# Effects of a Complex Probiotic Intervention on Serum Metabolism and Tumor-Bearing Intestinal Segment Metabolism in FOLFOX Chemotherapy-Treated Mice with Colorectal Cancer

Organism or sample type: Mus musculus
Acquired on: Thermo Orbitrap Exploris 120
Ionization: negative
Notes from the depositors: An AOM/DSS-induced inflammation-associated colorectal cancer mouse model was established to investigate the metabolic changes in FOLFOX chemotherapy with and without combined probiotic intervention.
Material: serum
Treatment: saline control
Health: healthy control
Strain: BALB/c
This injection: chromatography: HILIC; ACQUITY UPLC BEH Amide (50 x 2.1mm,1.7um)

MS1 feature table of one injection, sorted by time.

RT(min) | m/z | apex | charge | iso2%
0.47 | 284.053 | 5.5e5 | - | -
0.47 | 357.154 | 4.6e5 | - | -
0.47 | 196.800 | 4.3e5 | - | -
0.47 | 99.008 | 3.8e5 | - | -
0.47 | 141.091 | 3.4e5 | - | -
0.47 | 609.351 | 2.9e5 | - | -
0.47 | 985.620 | 2.9e5 | - | -
0.48 | 129.091 | 1.8e6 | - | -
0.48 | 697.522 | 1.1e6 | 1 | -
0.48 | 840.492 | 8.8e5 | - | -
0.48 | 890.507 | 8.2e5 | 1 | -
0.48 | 407.315 | 7.3e5 | - | -
0.48 | 888.508 | 7.0e5 | 1 | -
0.48 | 403.187 | 5.7e5 | - | -
0.48 | 224.032 | 5.6e5 | - | -
0.48 | 860.479 | 5.5e5 | - | -
0.48 | 393.299 | 5.0e5 | - | -
0.48 | 983.607 | 4.1e5 | 1 | -
0.48 | 241.966 | 3.2e5 | - | -
0.48 | 240.006 | 3.1e5 | - | -
0.50 | 273.974 | 1.1e6 | - | -
0.50 | 256.965 | 1.0e6 | - | -
0.50 | 243.043 | 4.9e5 | - | -
0.50 | 197.042 | 4.4e5 | - | -
0.50 | 874.610 | 4.1e5 | - | -
0.50 | 201.024 | 3.6e5 | - | -
0.50 | 886.477 | 3.3e5 | - | -
0.50 | 71.050 | 2.8e5 | - | -
0.50 | 553.288 | 2.8e5 | - | -
0.50 | 163.896 | 2.4e5 | - | -
0.50 | 208.064 | 2.4e5 | - | -
0.51 | 473.361 | 1.5e6 | - | -
0.51 | 258.963 | 1.1e6 | - | -
0.51 | 410.985 | 8.8e5 | - | -
0.51 | 900.630 | 8.2e5 | 1 | -
0.51 | 846.576 | 8.0e5 | - | -
0.51 | 872.689 | 6.6e5 | - | -
0.51 | 156.990 | 5.9e5 | - | -
0.51 | 645.507 | 5.4e5 | - | -
0.51 | 172.957 | 5.3e5 | - | -
